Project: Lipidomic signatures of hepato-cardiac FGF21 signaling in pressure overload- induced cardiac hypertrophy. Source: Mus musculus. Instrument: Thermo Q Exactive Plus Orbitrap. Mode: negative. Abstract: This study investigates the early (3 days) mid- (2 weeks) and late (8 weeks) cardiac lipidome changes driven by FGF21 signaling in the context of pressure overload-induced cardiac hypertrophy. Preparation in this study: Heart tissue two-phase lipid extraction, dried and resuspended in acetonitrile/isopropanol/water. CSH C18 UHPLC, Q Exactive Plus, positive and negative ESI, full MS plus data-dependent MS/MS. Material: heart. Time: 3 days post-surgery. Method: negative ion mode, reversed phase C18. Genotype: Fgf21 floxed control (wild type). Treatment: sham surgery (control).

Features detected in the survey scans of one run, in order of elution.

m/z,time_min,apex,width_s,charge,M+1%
168.990,1.78,6.7e4,11,-,-
427.021,1.78,6.4e4,5,-,-
627.029,1.78,6.2e4,32,-,-
682.340,1.80,2.4e5,8,1,46
283.265,1.80,2.0e5,7,-,-
241.010,1.80,1.5e5,26,-,-
314.861,1.80,1.2e5,23,-,-
152.996,1.80,1.1e5,24,-,-
235.000,1.80,1.0e5,24,-,-
519.027,1.80,8.4e4,24,-,-
230.988,1.80,7.5e4,6,-,-
224.998,1.80,7.4e4,8,-,-
367.004,1.80,6.8e4,19,-,-
222.999,1.81,1.1e5,99,-,-
431.016,1.81,7.4e4,25,-,-
419.033,1.81,7.3e4,24,-,-
551.033,1.81,7.1e4,13,-,-
652.384,1.82,2.0e5,14,1,37
558.334,1.82,1.0e5,7,-,-
633.037,1.82,7.5e4,10,-,-
210.916,1.82,7.0e4,24,-,-
185.002,1.82,6.9e4,27,-,-
821.215,1.82,6.6e4,9,-,-
472.365,1.83,2.4e5,8,1,29
216.845,1.83,8.2e4,38,-,-
245.004,1.83,7.0e4,7,-,-
594.378,1.84,3.1e5,8,1,33
308.998,1.84,8.3e4,24,-,-
455.014,1.86,7.2e4,24,-,-
403.022,1.86,6.8e4,34,-,-
456.162,1.88,2.8e5,6,1,27
570.139,1.88,1.3e5,5,-,-
289.012,1.88,8.4e4,12,-,-
497.025,1.89,8.3e4,25,-,-
498.381,1.89,7.5e4,9,-,-
401.881,1.90,2.1e5,7,1,43
472.156,1.90,8.7e4,6,-,-
629.239,1.90,6.5e4,8,-,-
564.332,1.91,1.7e5,17,1,36
245.004,1.91,7.5e4,9,-,-
197.856,1.91,7.5e4,9,-,-
219.832,1.92,1.2e5,8,-,-
327.128,1.93,6.1e4,3,-,-
417.876,1.94,6.3e4,6,-,-
501.036,1.96,6.7e4,27,-,-
229.009,1.97,8.9e4,11,-,-
446.804,1.97,6.6e4,38,-,-
405.017,1.98,9.2e4,23,-,-
305.023,1.98,8.6e4,15,-,-
437.023,1.98,8.0e4,24,-,-
336.994,1.98,6.9e4,32,-,-
369.036,1.98,6.7e4,11,-,-
507.028,1.98,6.3e4,14,-,-
451.003,1.98,6.2e4,24,-,-
395.015,1.99,6.4e4,41,-,-
427.021,1.99,6.2e4,20,-,-
373.011,2.00,1.0e5,24,-,-
503.156,2.00,7.8e4,8,-,-
313.863,2.00,6.6e4,24,-,-
667.533,2.01,2.7e5,6,1,40
529.121,2.01,1.6e5,6,1,30
341.004,2.01,1.0e5,36,-,-
412.193,2.01,9.1e4,8,-,-
156.980,2.02,2.9e5,10,-,-
486.193,2.02,2.5e5,7,1,26
333.019,2.02,8.3e4,26,-,-
666.537,2.02,6.8e4,5,-,-
729.056,2.02,6.6e4,9,-,-
431.033,2.02,6.2e4,22,-,-
323.014,2.03,1.1e5,25,-,-
212.997,2.03,9.9e4,21,-,-
469.030,2.03,8.9e4,24,-,-
724.460,2.03,6.7e4,6,-,-
500.156,2.03,6.6e4,6,-,-
509.025,2.03,6.4e4,25,-,-
497.157,2.03,6.2e4,8,-,-
311.169,2.04,1.4e5,8,-,-
245.004,2.04,7.5e4,19,-,-
230.988,2.04,7.4e4,16,-,-
276.992,2.04,6.8e4,11,-,-
579.028,2.04,6.6e4,24,-,-
401.042,2.04,6.5e4,22,-,-
397.031,2.04,6.2e4,23,-,-
337.030,2.05,9.7e4,9,-,-
403.159,2.06,2.4e5,6,-,-
355.020,2.06,1.3e5,24,-,-
387.027,2.06,9.1e4,24,-,-
192.988,2.06,8.9e4,25,-,-
541.031,2.06,7.0e4,11,-,-
297.163,2.06,6.2e4,8,-,-
273.017,2.07,1.1e5,25,-,-
291.008,2.07,1.0e5,26,-,-
433.012,2.07,8.5e4,27,-,-
257.005,2.07,7.8e4,26,-,-
561.037,2.07,7.1e4,26,-,-
479.034,2.07,6.7e4,25,-,-
255.026,2.07,6.6e4,24,-,-
259.001,2.08,1.6e5,24,-,-
162.998,2.08,8.7e4,24,-,-
447.028,2.08,7.5e4,24,-,-
